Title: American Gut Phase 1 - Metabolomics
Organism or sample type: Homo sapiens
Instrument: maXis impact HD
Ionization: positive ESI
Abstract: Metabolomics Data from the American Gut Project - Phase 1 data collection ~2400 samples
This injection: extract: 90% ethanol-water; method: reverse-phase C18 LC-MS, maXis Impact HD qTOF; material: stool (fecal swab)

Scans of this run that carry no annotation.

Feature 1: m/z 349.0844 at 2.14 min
349.0851	100
324.0188	4
313.1308	2
291.0799	12
277.0294	2
271.1042	2
265.0988	4
263.0582	6
262.0526	2
249.0363	7
239.0800	2
233.0796	3
221.0708	16
219.0528	3
218.0245	4
207.0520	4
205.0119	8
203.0624	5
199.1678	2
195.0564	8
193.0150	3
177.0437	14
175.0424	2
168.0585	3
159.1107	2
143.9839	2
115.0034	3
112.9877	2

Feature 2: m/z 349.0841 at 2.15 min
349.0832	100
347.1689	4
340.1835	2
331.1294	2
315.2953	3
294.0713	3
291.0721	7
285.1812	3
263.0577	2
262.0102	2
255.1707	2
249.0424	3
239.0778	6
221.0700	15
219.0517	5
207.0523	4
205.0370	3
203.0624	4
195.0550	3
177.0433	11
159.0303	3
147.0454	3
145.0169	2
134.0929	2
133.0155	6
117.0137	3
109.0636	2
79.0544	2

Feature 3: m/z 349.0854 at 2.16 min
349.0851	100
347.1793	3
326.1113	2
307.0850	2
306.0961	2
291.0741	7
282.0548	3
266.9987	2
265.0926	5
251.0747	5
224.0784	3
221.0673	12
219.0401	3
211.0890	3
203.0579	8
195.0486	4
194.9837	3
194.0079	2
189.0373	4
177.0428	16
163.0235	3
159.0312	6
156.0714	2
138.0949	2
133.0148	2
116.0718	4
115.0080	5
100.9887	2

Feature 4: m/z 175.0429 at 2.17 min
175.0427	100
169.1762	3
159.0332	4
155.0450	32
151.0202	3
150.9903	1
150.9539	2
146.0386	17
142.0421	4
133.0282	2
133.0154	1
126.0436	12
120.0256	4
104.0315	4
103.9472	2

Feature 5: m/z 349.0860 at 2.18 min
349.0849	100
347.1920	4
347.1631	9
347.1238	4
323.0850	3
317.1724	3
310.9984	4
308.1595	3
306.9716	3
306.0875	2
292.0756	3
291.0732	6
263.0332	2
247.0899	2
237.0631	3
226.8858	3
221.0678	9
217.9039	3
205.9578	2
195.0561	2
187.0238	5
181.0329	3
177.0387	6
169.0001	4
163.0308	3
159.0277	2
132.0791	2
112.0861	3

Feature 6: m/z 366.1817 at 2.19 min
366.1772	34
364.1903	4
364.1541	7
348.1674	9
348.0931	4
347.1666	100
341.0762	3
338.2025	5
337.2066	4
331.0948	4
329.1477	3
323.0536	4
321.1266	3
269.0828	6
265.1234	4
264.1469	4
255.1616	6
254.0582	4
245.0875	5
223.1545	4
221.0138	5
195.1159	4
194.9874	4
181.1331	5
161.0918	5
156.0527	5
155.0657	5
129.0708	6

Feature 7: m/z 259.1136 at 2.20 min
259.1151	100
243.9839	14
243.1352	9
234.9052	7
231.0881	7
216.1114	8
215.1007	4
189.0824	7
178.9585	5
150.9862	6
144.0499	4
140.1011	9
116.0678	7

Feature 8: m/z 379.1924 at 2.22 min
379.1940	100
377.1832	6
377.1445	19
372.8585	5
366.9997	7
361.1503	28
357.1971	7
343.2281	4
343.0932	5
341.1122	5
331.2188	4
330.8065	7
321.1448	3
299.1482	4
266.8782	5
260.1241	8
234.0720	4
229.0692	6
223.0928	6
221.0911	5
221.0401	4
207.0223	7
199.1380	4
177.9990	5
173.0966	6
161.0793	5
160.9462	5
125.1000	5

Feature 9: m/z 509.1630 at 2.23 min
509.1655	100
507.2506	4
507.1912	4
469.1803	4
464.5243	8
445.1053	5
441.9545	5
384.1265	5
371.1607	4
325.0009	4
317.1613	7
314.8466	5
314.1272	4
309.1284	5
307.1197	5
306.0559	7
282.0826	5
267.0967	4
261.1057	4
247.1306	6
243.1201	4
225.0045	4
193.0381	4
189.0429	4
177.0400	4
120.9922	6
99.0388	5
90.0932	4

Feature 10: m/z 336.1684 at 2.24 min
336.1692	62
334.0994	14
319.1910	21
318.1454	14
304.1467	13
303.1406	100
294.8654	16
293.8624	18
245.1255	22
219.1526	13
214.8598	18
200.0577	14
183.0440	19
183.0094	13
180.1036	32
178.0829	10
142.1698	23
135.1096	15

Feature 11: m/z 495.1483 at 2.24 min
495.1457	100
493.2105	9
493.1691	9
458.2680	3
435.2690	4
423.9476	4
416.1929	6
395.2144	5
388.1911	4
375.1988	5
375.1003	3
362.7124	3
351.0558	3
335.0982	4
329.0214	4
326.1767	3
284.9776	4
283.1137	4
265.0891	4
236.1123	3
196.0676	4
153.0234	4
150.0748	4
145.0872	4
142.9393	5
133.0834	3
99.0332	4
86.0973	4

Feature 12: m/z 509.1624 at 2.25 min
509.1627	100
507.2530	3
507.1426	7
499.9786	3
490.2333	3
430.2673	3
430.1754	5
429.1634	6
393.2233	2
393.1945	3
368.1438	4
349.1891	3
309.1263	3
259.0708	2
255.1584	5
253.1041	3
242.0638	3
239.0897	4
230.0676	5
223.0526	4
216.2738	4
215.0897	3
209.0714	3
194.0816	4
193.0438	3
175.0288	3
133.0809	4
131.0873	3

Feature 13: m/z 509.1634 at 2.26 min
509.1646	100
507.3720	4
505.8369	4
490.1820	4
488.1359	6
482.2807	7
458.2820	4
430.1677	4
429.1623	8
423.2207	4
415.1862	4
394.1251	4
371.1646	3
357.1555	4
354.7643	4
351.9121	3
347.1624	4
303.1424	4
295.1295	5
294.0931	3
279.1550	5
251.0741	3
239.0829	4
225.1476	3
205.0497	5
168.9834	3
111.0646	6
83.0850	4

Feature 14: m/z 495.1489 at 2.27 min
495.1479	100
493.2412	5
493.1622	6
492.6689	4
479.2439	5
472.0550	4
456.4033	4
449.0983	3
447.0319	4
397.1285	4
388.8322	3
385.2516	4
385.0634	5
376.2163	4
375.2081	5
338.8227	4
318.1915	4
303.1348	7
279.0242	4
250.1170	3
248.0244	4
221.9933	4
184.0798	4
173.0794	5
171.0396	4
159.9531	5
146.0258	4
101.0553	4

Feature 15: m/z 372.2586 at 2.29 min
372.2599	100
356.1548	6
353.9402	6
351.1516	7
349.0055	10
337.1486	11
328.2057	12
327.7162	7
327.1967	97
309.1949	7
290.9218	10
290.1332	8
267.9188	8
265.1541	8
263.1037	6
249.1004	11
247.0964	6
239.1077	9
229.9215	8
229.8875	6
216.9323	7
194.0133	10
180.0928	6
170.0612	6
157.0650	7
147.0684	8
133.0851	37
115.0381	6

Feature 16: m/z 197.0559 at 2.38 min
197.0564	100
195.0924	3
189.0385	4
188.1053	3
177.0388	2
169.9709	3
169.0005	4
168.0543	24
156.9549	3
155.0402	7
151.0514	2
147.0349	4
146.0427	18
145.0133	6
133.0303	3
133.0154	3
126.0411	4
115.0062	4
102.0168	4

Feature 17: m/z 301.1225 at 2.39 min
301.1249	100
292.7010	6
283.2055	4
276.9394	4
273.2661	5
269.1530	5
268.0347	6
263.0763	5
253.1635	4
251.9254	6
245.1178	6
241.1256	5
231.0657	6
219.1350	4
218.0204	4
212.0840	5
191.9125	4
171.1056	5
162.9474	6
144.0965	17
143.1208	6
132.9418	4
132.0990	5
120.0276	5
99.9863	6
97.0997	5
96.0158	5
87.0547	5

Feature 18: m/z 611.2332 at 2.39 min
600.2623	76
592.0847	53
571.1418	39
529.1128	39
482.2242	37
482.1397	45
476.0308	65
454.9253	42
411.1437	40
399.0280	40
392.6780	35
359.1077	42
344.1415	35
343.1341	40
331.1404	35
329.0407	37
325.1462	100
324.1471	39
309.1689	35
307.1194	52
301.0300	42
263.1582	40
259.0215	35
256.0927	39
242.9058	35
242.1411	45
229.0085	52
213.0824	61

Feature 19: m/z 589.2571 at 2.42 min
589.2531	100
587.0403	8
582.2111	8
558.0033	8
528.0942	10
516.6113	11
505.2620	9
496.4659	9
486.0870	9
481.2564	14
455.0051	9
437.2455	25
377.1376	8
375.2110	17
345.0006	12
331.1640	10
329.1403	11
304.0587	10
302.0356	8
293.0178	11
269.1723	9
223.0651	8
197.0815	11
168.1009	8
141.0539	8
133.0999	12
113.1009	15
107.0887	9

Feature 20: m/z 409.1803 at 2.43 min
409.1830	100
407.1867	65
305.1529	3
156.0135	3
109.0694	3

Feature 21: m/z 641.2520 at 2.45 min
372.2299	25
371.2261	100
271.0307	15
177.1115	12
156.0104	12
133.0849	26
89.0580	20

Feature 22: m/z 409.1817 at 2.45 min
409.1828	90
407.1874	100
349.1816	15

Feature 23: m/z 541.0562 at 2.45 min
273.0263	8
272.0328	11
271.0293	100
157.0087	4
156.0105	64
108.0418	3

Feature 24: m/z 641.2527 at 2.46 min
372.2299	15
371.2266	100
271.0308	10
177.1095	10
156.0101	12
133.0843	23
89.0585	18

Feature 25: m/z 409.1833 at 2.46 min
409.1876	8
407.1880	100
349.1823	13

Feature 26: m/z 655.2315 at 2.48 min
386.2116	10
385.2072	100
279.1418	3
271.0316	22
235.1163	6
177.1107	9
156.0105	22
147.0645	6
133.0843	15
103.0373	16
89.0580	11
87.0413	3

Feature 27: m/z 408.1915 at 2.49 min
408.1913	100
350.1854	8
349.1817	48

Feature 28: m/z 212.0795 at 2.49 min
212.0790	100
207.0593	4
203.0301	2
191.0617	2
190.0549	2
189.0453	2
188.0815	2
183.0757	16
174.0464	3
169.0921	2
168.0509	2
163.0272	3
161.0648	22
161.0058	3
152.9297	2
152.0550	5
151.0280	2
148.0550	6
145.0174	5
139.0525	8
130.0461	3
126.0448	2
117.0372	2
109.0779	2
107.9348	3
107.0190	2
100.0252	2
96.0375	2

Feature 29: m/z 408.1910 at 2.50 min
408.1915	100
350.1853	8
349.1822	59

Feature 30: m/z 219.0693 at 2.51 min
219.0682	100
217.1083	2
209.0759	3
208.0583	2
207.0590	4
197.9135	2
196.0679	4
190.0659	30
182.0596	2
181.0622	10
178.9979	2
177.0599	4
168.0529	24
165.0172	2
163.0309	3
161.0667	13
160.9173	2
155.0468	7
147.0443	2
142.0368	2
139.0500	5
133.0340	2
133.0135	2
126.0417	11
118.9969	2
115.0079	2
113.0613	2
108.0314	2
